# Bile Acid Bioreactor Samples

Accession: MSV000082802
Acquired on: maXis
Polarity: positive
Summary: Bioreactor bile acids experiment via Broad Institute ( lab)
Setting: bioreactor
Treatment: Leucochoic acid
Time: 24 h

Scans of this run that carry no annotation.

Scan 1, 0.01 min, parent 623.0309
623.0316 100
540.0051 91
477.9897 38
558.0165 30
475.9942 21
455.9878 21
393.9707 16
541.0111 13
415.9733 11
413.9767 11
331.9529 10
457.9833 7
351.9583 6
353.9544 6
289.9432 5
478.9880 4
349.9646 4

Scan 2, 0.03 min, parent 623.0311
623.0317 100
540.0054 98
477.9892 39
558.0169 32
393.9708 20
455.9883 19
475.9923 19
415.9719 15
413.9775 12
541.0090 11
331.9544 11
351.9594 7
457.9843 5
478.9850 5
559.0225 4
289.9410 4
329.9573 4
373.9633 4

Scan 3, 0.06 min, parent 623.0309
623.0319 100
540.0062 99
477.9899 37
558.0161 32
475.9926 18
393.9703 18
455.9864 18
415.9718 14
413.9759 14
541.0096 11
331.9549 8
351.9608 7
289.9433 7
457.9840 7
478.9886 4
395.9696 4

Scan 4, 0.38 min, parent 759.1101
622.0294 100
121.0651 40
138.0919 21
623.0295 11
139.0943 4
122.0686 4
539.9995 3
624.0497 3

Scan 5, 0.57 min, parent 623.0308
540.0057 100
623.0324 93
477.9900 37
558.0161 28
393.9710 20
455.9864 18
475.9940 17
413.9780 14
415.9738 14
541.0098 14
331.9526 9
351.9593 7
457.9856 7
353.9570 5
478.9893 5
289.9425 5
395.9687 4
329.9570 4

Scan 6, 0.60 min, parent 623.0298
623.0316 100
540.0059 89
477.9905 31
558.0176 26
393.9704 19
475.9957 17
455.9879 14
415.9719 11
413.9762 10
541.0117 8
331.9530 7
351.9626 6
478.9852 6
289.9446 5
457.9832 4
373.9651 4
559.0179 4

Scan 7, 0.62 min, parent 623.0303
623.0354 100
540.0083 94
477.9905 31
558.0173 25
475.9935 16
393.9717 15
415.9725 14
455.9904 14
541.0084 11
413.9806 10
331.9525 8
351.9575 6
457.9841 6
478.9923 5
289.9434 5
353.9562 4

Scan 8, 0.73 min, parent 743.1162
622.0291 100
105.0696 21
623.0331 18
122.0958 5
106.0730 3

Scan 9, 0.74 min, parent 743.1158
622.0298 100
105.0696 31
623.0345 14
122.0963 11
624.0362 3

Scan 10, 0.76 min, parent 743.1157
622.0270 100
105.0690 15
122.0960 14
623.0275 9
123.0976 2

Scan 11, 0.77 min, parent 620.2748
540.0049 100
477.9901 38
558.0176 30
475.9928 20
455.9872 14
393.9703 14
413.9779 13
415.9738 12
541.0071 12
351.9620 8
331.9528 8
259.0934 5
289.9445 5
478.9856 5
329.9579 4
395.9645 4
373.9587 4
457.9862 4

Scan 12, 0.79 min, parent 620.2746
540.0049 100
477.9886 40
558.0151 28
475.9945 18
393.9707 15
415.9744 13
455.9854 13
413.9745 11
541.0093 10
331.9533 8
289.9442 7
457.9843 7
351.9591 6
231.0985 5
353.9572 5
259.0916 4
559.0151 4
287.9472 4

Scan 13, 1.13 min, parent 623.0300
540.0060 100
623.0318 92
477.9885 40
558.0151 36
393.9695 22
475.9913 19
413.9780 15
455.9864 15
415.9724 13
541.0079 9
331.9539 9
351.9591 8
457.9846 6
289.9423 5
353.9587 5
478.9857 4
291.9408 4
373.9641 4

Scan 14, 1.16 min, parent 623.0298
623.0316 100
540.0055 95
477.9888 39
558.0172 27
393.9702 20
475.9937 18
455.9872 15
413.9775 14
415.9715 11
331.9548 10
541.0091 10
351.9597 8
289.9420 8
559.0204 6
457.9806 6
125.9912 4
478.9906 4
269.9387 4

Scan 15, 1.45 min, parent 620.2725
540.0058 100
477.9897 35
558.0164 31
393.9700 20
475.9942 19
455.9884 16
415.9724 12
413.9779 10
541.0136 9
331.9561 7
289.9437 6
351.9590 5
353.9591 5
373.9627 4
457.9843 4
478.9834 3
291.9367 3
559.0240 3

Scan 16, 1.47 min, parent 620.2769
540.0067 100
477.9899 42
558.0148 36
455.9887 19
475.9933 18
393.9698 18
415.9732 16
541.0112 13
413.9770 11
331.9542 9
351.9602 8
457.9829 6
478.9945 6
333.9489 5
289.9435 5
269.9380 4
287.9517 4
291.9385 4

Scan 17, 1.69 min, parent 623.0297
540.0058 100
623.0320 99
477.9887 40
558.0185 34
475.9937 22
393.9717 19
455.9877 18
413.9767 16
415.9727 13
541.0075 13
331.9547 10
457.9820 6
351.9607 6
289.9409 6
287.9501 6
353.9582 4
373.9643 4
352.9412 4

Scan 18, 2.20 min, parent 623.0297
623.0331 100
540.0055 78
558.0152 28
477.9863 28
455.9880 16
475.9936 16
393.9707 15
415.9738 14
413.9771 13
541.0090 12
331.9525 8
289.9473 5
351.9638 4
353.9545 4
457.9866 4
373.9635 4
291.9418 4
329.9570 4

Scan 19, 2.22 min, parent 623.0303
623.0336 100
540.0070 93
477.9893 40
558.0185 35
393.9700 21
475.9954 19
455.9858 18
415.9740 15
413.9794 10
331.9542 10
541.0101 10
289.9446 7
351.9586 7
457.9849 6
478.9911 5
333.9517 5
291.9422 4
559.0198 4

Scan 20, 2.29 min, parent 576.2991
314.1696 100
217.1291 57
428.2153 46
331.1602 41
245.1263 33
266.1255 20
576.2917 19
227.1022 17
315.1728 15
226.1180 13
213.1242 13
350.2108 12
363.1793 10
429.2310 10
573.3229 10
216.0971 9
211.1378 8
195.1124 8

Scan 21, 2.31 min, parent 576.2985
314.1685 100
217.1200 38
428.2101 31
245.1283 30
266.1258 25
331.1590 19
315.1725 17
226.1203 15
332.1591 11
350.2030 10
213.1229 9
500.2315 9
183.1497 9
363.1744 9
110.0701 8
249.0970 8
316.1785 8
470.2349 7

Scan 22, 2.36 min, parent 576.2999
314.1710 100
217.1195 22
315.1745 18
266.1234 13
363.1796 11
428.2151 9
235.1186 8
573.3131 8
245.1293 8
331.1635 7
110.0713 6
576.2948 6
155.0912 5
218.1251 5
574.3187 4
249.0988 3
500.2360 3
267.1263 3

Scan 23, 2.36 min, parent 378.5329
136.0754 100
235.1443 32
116.0685 13
137.0767 11
110.0699 8
236.1463 6
195.1154 5
204.0745 5
227.1105 5
169.0581 5
263.1371 5
215.1425 5
129.1013 4
134.0598 4
139.0863 4
279.1324 4
166.0960 4
120.0753 4

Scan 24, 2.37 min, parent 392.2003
244.1281 100
245.1130 47
129.1035 29
266.1244 28
147.0814 21
110.0716 18
249.0989 16
217.1215 15
227.1035 13
130.0874 12
282.1137 11
149.0358 11
155.0905 10
156.1139 10
147.1115 10
346.0577 9
294.1180 9
235.1167 9

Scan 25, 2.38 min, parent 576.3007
314.1707 100
217.1192 18
315.1736 17
266.1253 14
576.2982 8
363.1768 8
573.3132 8
235.1196 7
428.2122 6
245.1278 5
419.7216 4
155.0935 4
331.1592 4
213.1224 4
195.1123 3
500.2332 3
126.0562 3
218.1224 3

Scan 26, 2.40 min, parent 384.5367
266.1252 100
110.0709 85
155.0931 45
183.1487 43
235.1197 38
363.1768 37
217.1176 34
286.1758 30
101.0703 25
249.0988 22
259.1357 19
211.1427 18
207.1236 16
84.0440 14
296.1596 12
267.1266 11
345.1708 10
199.1075 10

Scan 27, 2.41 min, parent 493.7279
230.1131 100
229.1530 42
155.0823 11
240.0971 8
213.0871 7
268.1675 6
372.1494 5
216.1001 5
129.0654 4
241.0819 4
240.1696 4
244.0926 4
355.1259 4
258.1084 4
230.1547 3
102.0562 3
212.1005 3
483.1810 3

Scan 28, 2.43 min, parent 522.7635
332.1440 100
235.0919 27
185.0922 23
148.0605 21
242.1495 20
472.2377 17
245.0775 15
314.1346 14
86.0953 13
333.1479 13
157.0968 12
131.1162 11
444.2416 10
240.1358 9
344.1502 8
522.7612 8
225.1241 8
129.1016 7

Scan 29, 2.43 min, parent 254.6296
210.0570 100
110.0712 35
211.0641 31
164.0534 16
93.0431 12
83.0595 11
129.1043 8
108.0795 7
111.0746 7
167.1151 7
120.0836 7
151.0418 6
152.0533 6
235.1140 6
207.0076 6
218.0552 6
112.1140 6
82.0487 6

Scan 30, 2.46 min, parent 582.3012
314.1704 100
217.1186 52
582.2983 20
227.1126 16
278.1191 16
203.1020 13
315.1757 12
215.1400 11
213.0860 10
351.2119 10
363.1771 10
567.2301 9
317.1467 9
244.1347 9
102.0515 8
229.1480 8
331.1590 7
448.1152 7

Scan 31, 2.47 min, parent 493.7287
229.1546 100
230.1131 60
240.0981 18
258.1069 15
244.0912 14
129.0643 12
355.1305 9
230.1579 9
102.0553 9
241.0824 9
155.0815 9
372.1508 8
198.0869 8
354.1457 7
183.1488 7
84.0426 6
483.1852 6
243.1076 6

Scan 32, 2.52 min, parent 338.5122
110.0714 100
129.1000 36
244.1685 33
147.1135 26
120.0809 17
209.1309 16
217.1380 16
84.0808 15
248.1547 10
149.1075 10
226.1519 9
111.0723 9
226.1153 8
180.0758 7
186.1138 7
134.0668 7
177.0996 7
239.1095 7

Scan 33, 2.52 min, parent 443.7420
217.1182 100
235.1180 69
363.1767 49
314.1712 41
391.1688 30
207.1274 23
166.0607 23
236.1215 23
315.1765 22
169.1289 21
294.1214 19
266.1263 16
227.1006 16
213.1262 15
322.1755 15
173.1239 14
316.1903 14
183.1499 14

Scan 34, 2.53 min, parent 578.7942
217.1188 100
314.1723 53
576.2830 13
428.2127 13
218.1227 11
429.2095 11
331.1585 11
245.1257 11
315.1783 10
350.2010 10
578.7952 10
266.1253 9
350.1443 9
244.1287 9
575.2723 9
577.2581 9
226.1248 8
203.1029 8

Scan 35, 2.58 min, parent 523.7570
314.1715 100
217.1179 87
315.1726 24
211.1445 12
244.1310 9
183.1484 9
110.0691 8
196.1181 7
129.1045 6
218.1295 6
521.2433 6
243.1084 5
86.0957 5
226.0864 5
195.1150 5
146.0278 5
358.1364 5
102.0551 5

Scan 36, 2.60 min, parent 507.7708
314.1725 100
217.1185 61
474.2106 19
266.1260 16
315.1762 15
476.2610 13
363.1819 11
110.0716 9
345.1699 9
491.2409 7
155.0912 7
296.1587 7
167.1164 7
235.1210 6
337.1951 5
218.1179 4
267.1264 4
475.2141 4

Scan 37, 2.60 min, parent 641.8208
314.1699 100
217.1185 20
315.1723 12
269.1037 12
244.1309 7
397.1661 7
641.8229 6
213.1240 5
270.1131 5
300.1589 4
639.3011 4
102.0537 3
485.2367 3
639.2582 3
631.2728 3
110.0674 3
608.3027 3
195.1151 3

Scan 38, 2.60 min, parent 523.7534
217.1178 100
314.1740 33
315.1713 10
133.0600 9
244.0906 9
218.1185 9
199.1082 9
244.1263 8
245.1098 8
211.1429 7
129.1013 6
474.2150 6
216.0997 5
227.0672 5
183.1458 5
213.1232 5
231.1008 4
296.1606 4

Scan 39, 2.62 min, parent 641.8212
314.1726 100
217.1168 21
269.1064 14
244.1249 10
315.1731 9
332.1465 8
218.1262 8
641.8134 7
147.0782 7
327.1842 6
573.3207 6
639.3114 6
199.1066 6
235.1310 5
203.1033 5
380.1710 5
174.1163 4
195.1129 4

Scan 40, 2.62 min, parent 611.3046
314.1742 100
217.1170 28
315.1738 18
244.1276 15
213.1309 8
592.2447 7
130.0548 7
611.3073 7
217.0819 7
332.1492 6
147.0777 6
212.1027 6
327.1986 6
162.0710 6
500.2755 6
344.1902 5
281.0337 5
555.5737 5

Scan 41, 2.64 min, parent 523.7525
217.1185 100
245.1130 24
314.1718 16
201.1229 15
129.1017 11
244.0911 11
133.0606 10
244.1285 10
199.1085 9
218.1229 8
229.1192 7
216.0982 5
231.0971 4
474.2199 4
487.2151 3
490.2859 3
213.1229 3
211.1445 3

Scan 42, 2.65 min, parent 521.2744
217.1177 100
245.1129 45
201.1251 40
229.1169 32
129.1033 15
443.2088 11
133.0609 9
244.1302 9
199.1081 8
244.0934 7
314.1674 6
218.1225 6
358.1557 5
246.1139 5
202.1234 4
84.0788 4
487.2196 4
282.1743 4

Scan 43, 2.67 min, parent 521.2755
217.1196 100
245.1142 50
201.1240 21
229.1176 19
129.1022 14
244.0919 11
218.1208 11
314.1706 10
443.2119 7
244.1289 7
133.0611 7
199.1092 7
359.1205 7
246.1210 6
231.0982 5
487.2151 5
358.1581 5
130.0496 4

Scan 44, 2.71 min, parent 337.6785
244.1294 100
147.0761 56
233.1299 49
143.1189 42
227.1025 25
130.0519 21
136.0777 20
245.1344 10
261.1238 10
234.1341 7
198.1326 6
131.0524 5
110.0714 5
171.1171 5
265.1459 5
119.0484 4
203.0621 4
148.0798 4

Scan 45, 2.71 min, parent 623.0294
623.0316 100
540.0074 100
477.9907 33
558.0160 27
393.9719 21
475.9931 18
415.9735 15
455.9877 14
541.0109 13
331.9537 10
413.9789 9
353.9523 7
351.9609 7
478.9941 6
395.9665 6
289.9413 6
217.1185 5
559.0234 4

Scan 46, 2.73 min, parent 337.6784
244.1292 100
143.1181 57
147.0761 54
233.1285 48
130.0503 28
227.1039 25
136.0763 24
261.1217 19
245.1333 13
234.1317 8
171.1145 7
144.1214 7
115.0864 5
228.1040 4
148.0797 4
137.0785 3
129.1008 2
110.0704 2

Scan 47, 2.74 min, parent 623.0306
623.0320 100
540.0061 84
477.9909 26
558.0135 24
475.9936 17
393.9710 14
455.9872 14
415.9691 11
413.9748 10
541.0088 9
331.9522 9
351.9616 6
244.1293 5
291.9384 4
354.9366 4

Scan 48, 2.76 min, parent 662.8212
203.1020 100
300.1552 38
435.2238 21
463.2216 20
244.1277 15
231.1011 14
385.2419 13
204.1024 9
215.1352 9
116.0723 9
366.1705 7
605.2984 7
245.0781 7
229.1137 6
417.2139 6
464.2136 5
358.1639 5
253.1304 5

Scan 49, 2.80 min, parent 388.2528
89.0593 100
133.0859 72
215.1385 66
127.0864 37
216.1420 26
156.0863 15
155.0825 13
177.1116 11
110.0735 9
128.0932 9
173.0935 8
201.0877 8
131.0692 8
134.0865 8
148.0512 6
273.1593 6
84.0417 6
120.0780 6

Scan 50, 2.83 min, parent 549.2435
244.1292 100
229.1544 31
211.1452 19
183.1486 8
147.0761 7
215.1377 7
369.1404 6
230.1577 6
258.1077 5
241.0825 5
310.2111 5
463.2510 5
101.0716 4
244.0960 4
440.2524 4
343.1983 4
227.0988 3
249.1234 3

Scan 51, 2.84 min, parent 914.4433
914.4411 100
698.3349 61
699.3397 26
585.2532 14
344.1826 12
217.1173 11
355.1645 9
670.3434 8
680.3174 7
457.2118 7
230.1171 7
896.4194 6
567.2386 6
700.3423 6
314.1678 5
671.3394 5
553.3338 4
229.1179 4

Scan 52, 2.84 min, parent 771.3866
230.1141 100
542.2822 34
443.2093 32
330.1301 31
329.1810 27
314.1703 22
345.1732 18
514.2910 16
201.0880 15
231.1171 14
444.2119 9
515.2861 8
197.1248 8
372.1762 7
217.1176 7
543.2729 7
173.0891 7
415.2121 7

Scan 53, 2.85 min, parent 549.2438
244.1287 100
229.1549 67
211.1451 17
215.1396 13
245.0768 12
369.1387 11
244.0911 10
493.2627 9
230.1560 8
241.0804 8
464.2626 8
501.1949 7
249.1235 7
261.1268 7
183.1470 7
147.0775 7
475.2604 6
310.2142 6

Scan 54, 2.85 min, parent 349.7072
183.1496 100
211.1443 72
143.1185 69
217.1196 57
199.1060 29
312.1905 22
116.0686 21
110.0688 17
215.1402 16
268.1705 15
295.1921 11
213.1280 11
144.1200 10
251.1394 10
146.0259 10
226.1224 10
156.0784 9
294.1796 9

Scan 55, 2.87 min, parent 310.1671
244.1658 100
147.1132 55
217.1338 54
130.0862 32
104.0524 25
129.1021 24
120.0807 24
226.1545 22
245.1290 13
84.0804 13
245.1701 12
300.1716 11
209.1302 7
218.1372 6
181.0968 4
148.1151 4
227.1439 4
131.0890 3

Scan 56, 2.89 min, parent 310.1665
244.1660 100
147.1128 62
217.1337 48
104.0527 35
130.0859 34
120.0805 31
129.1021 30
84.0803 19
226.1555 18
245.1698 11
245.1285 11
300.1709 10
218.1377 7
209.1291 6
181.0983 5
227.1444 4
148.1160 4
116.0710 3

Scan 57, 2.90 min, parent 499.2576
314.1710 100
217.1186 88
474.2083 65
475.2118 18
315.1729 18
363.1760 17
346.1516 17
446.2138 11
296.1625 11
218.1243 10
195.1159 7
199.1060 6
110.0713 5
297.1630 5
266.1265 4
86.0967 4
126.0535 3
476.2166 3

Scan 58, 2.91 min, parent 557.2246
245.1132 100
173.1296 68
201.1230 39
283.1453 15
174.1325 10
538.2156 9
246.1173 9
231.0984 9
244.1275 8
102.0546 8
219.0801 8
230.1157 7
316.1513 7
211.1469 6
247.0735 5
320.0904 5
244.1664 5
213.1239 5

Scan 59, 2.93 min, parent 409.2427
139.1235 100
215.1396 19
167.1183 17
153.1021 15
195.1124 15
110.0715 11
83.0605 10
152.0784 7
169.1355 6
183.1479 5
130.0534 5
102.0561 5
181.0992 5
140.1308 5
134.0690 4
311.1902 4
116.0741 4
84.0446 4

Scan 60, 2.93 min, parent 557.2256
245.1134 100
173.1299 34
246.1163 24
283.1416 16
244.1308 15
230.1115 13
201.1225 11
211.1443 10
120.0802 9
101.0719 7
247.1221 7
229.1563 7
169.0960 7
203.1067 6
147.0736 5
229.1189 5
314.1660 5
444.2408 5
